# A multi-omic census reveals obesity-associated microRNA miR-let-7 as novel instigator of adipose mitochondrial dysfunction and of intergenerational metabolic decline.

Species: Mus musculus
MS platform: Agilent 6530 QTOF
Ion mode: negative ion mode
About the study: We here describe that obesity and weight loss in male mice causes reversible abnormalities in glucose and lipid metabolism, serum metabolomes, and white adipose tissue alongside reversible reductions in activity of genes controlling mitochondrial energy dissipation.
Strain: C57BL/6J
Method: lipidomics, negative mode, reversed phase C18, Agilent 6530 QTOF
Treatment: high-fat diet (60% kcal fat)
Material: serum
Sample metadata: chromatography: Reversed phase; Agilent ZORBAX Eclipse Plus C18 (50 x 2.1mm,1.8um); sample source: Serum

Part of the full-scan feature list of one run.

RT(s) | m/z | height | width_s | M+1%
403 | 650.573 | 6.6e3 | 7 | 50
403 | 794.650 | 6.4e3 | 7 | 56
403 | 854.671 | 5.4e3 | 7 | 55
403 | 940.669 | 3.6e3 | 6 | 61
404 | 826.678 | 2.1e4 | 6 | 56
406 | 728.562 | 4.4e3 | 7 | 61
406 | 670.599 | 9.4e3 | 7 | 52
406 | 724.572 | 5.2e3 | 6 | 52
407 | 610.578 | 5.3e3 | 6 | 47
407 | 830.670 | 1.1e4 | 8 | 58
409 | 730.576 | 9.6e3 | 7 | 49
410 | 874.659 | 4.9e3 | 7 | 60
410 | 638.574 | 3.9e3 | 7 | 40
411 | 395.391 | 7.4e3 | 14 | 33
417 | 859.689 | 1.2e4 | 8 | 56
417 | 579.395 | 4.9e3 | 18 | 50
418 | 782.652 | 1.8e5 | 6 | 49
418 | 842.673 | 1.4e5 | 7 | 51
418 | 896.645 | 5.1e4 | 7 | 55
418 | 924.675 | 4.0e4 | 7 | 54
418 | 872.683 | 2.1e4 | 9 | 53
418 | 902.694 | 1.0e4 | 7 | 59
418 | 818.628 | 4.9e4 | 7 | 51
418 | 845.655 | 2.5e4 | 10 | 55
418 | 942.641 | 1.0e4 | 7 | 67
418 | 864.654 | 8.8e3 | 7 | 53
418 | 828.658 | 7.9e3 | 7 | 59
420 | 814.677 | 8.6e3 | 7 | 56
421 | 899.697 | 3.6e3 | 7 | -
422 | 847.652 | 5.6e3 | 11 | -
422 | 928.699 | 4.0e3 | 8 | 58
422 | 808.667 | 4.9e4 | 6 | 54
422 | 922.660 | 1.5e4 | 7 | 57
422 | 968.649 | 3.5e3 | 7 | 71
423 | 868.688 | 3.6e4 | 7 | 60
423 | 802.576 | 1.4e4 | 6 | 56
423 | 950.691 | 1.1e4 | 6 | 59
425 | 778.576 | 1.5e4 | 6 | 51
425 | 860.578 | 3.5e3 | 6 | 60
426 | 756.592 | 7.8e3 | 6 | 50
427 | 680.618 | 5.4e3 | 17 | 54
427 | 804.591 | 1.6e4 | 7 | 56
428 | 684.615 | 3.8e3 | 7 | 43
428 | 886.596 | 3.6e3 | 8 | 61
429 | 862.594 | 6.5e3 | 6 | 54
429 | 780.591 | 2.9e4 | 6 | 52
430 | 628.545 | 1.2e4 | 6 | 44
430 | 706.562 | 7.1e3 | 7 | 45
430 | 592.568 | 6.3e3 | 6 | 40
430 | 652.589 | 4.3e4 | 7 | 49
430 | 655.572 | 6.8e3 | 11 | -
431 | 1175.775 | 1.1e4 | 8 | 83
436 | 806.604 | 3.8e3 | 14 | 46
437 | 654.571 | 6.5e3 | 5 | -
437 | 873.706 | 1.8e4 | 8 | 53
437 | 955.708 | 4.4e3 | 8 | -
438 | 796.667 | 2.3e4 | 6 | 51
438 | 856.688 | 1.7e4 | 7 | 58
438 | 910.664 | 6.8e3 | 7 | 57
439 | 938.691 | 4.7e3 | 6 | 67
439 | 859.674 | 3.6e3 | 8 | 72
439 | 828.693 | 1.3e4 | 7 | 55
439 | 832.644 | 6.4e3 | 8 | 61
443 | 826.677 | 3.9e3 | 6 | 43
444 | 678.605 | 3.3e4 | 7 | 48
444 | 654.577 | 1.0e4 | 8 | 52
445 | 681.585 | 6.2e3 | 9 | -
445 | 732.578 | 5.6e3 | 14 | 52
445 | 656.565 | 5.5e3 | 7 | 46
445 | 618.583 | 4.4e3 | 7 | 53
447 | 752.602 | 1.9e4 | 6 | 50
447 | 701.607 | 8.8e3 | 11 | -
448 | 698.631 | 4.5e4 | 6 | 45
448 | 674.587 | 1.6e4 | 6 | 48
448 | 638.610 | 2.6e4 | 6 | 47
449 | 728.635 | 4.6e3 | 12 | -
449 | 704.619 | 1.6e4 | 6 | 51
449 | 758.614 | 6.1e3 | 7 | 54
451 | 668.616 | 5.0e3 | 10 | -
452 | 669.597 | 3.5e3 | 3 | -
453 | 724.646 | 3.3e4 | 6 | 50
453 | 666.607 | 2.3e4 | 6 | 45
453 | 664.625 | 2.0e4 | 6 | 49
453 | 778.619 | 1.5e4 | 6 | 54
453 | 700.607 | 1.2e4 | 7 | -
453 | 727.626 | 7.2e3 | 6 | -
453 | 642.561 | 6.5e3 | 7 | 47
453 | 702.606 | 6.2e3 | 11 | 44
454 | 754.652 | 4.1e3 | 6 | -
457 | 692.620 | 8.2e3 | 7 | 49
458 | 873.686 | 6.5e3 | 7 | 54
458 | 810.683 | 3.2e4 | 7 | 54
458 | 870.704 | 2.4e4 | 7 | 56
458 | 846.659 | 1.1e4 | 7 | 60
458 | 924.675 | 1.1e4 | 6 | 55
458 | 900.714 | 3.9e3 | 7 | 54
459 | 952.706 | 7.6e3 | 6 | 62
460 | 984.742 | 3.9e3 | 7 | 74
462 | 59.080 | 3.5e3 | 3 | -
468 | 712.646 | 2.9e4 | 6 | 49
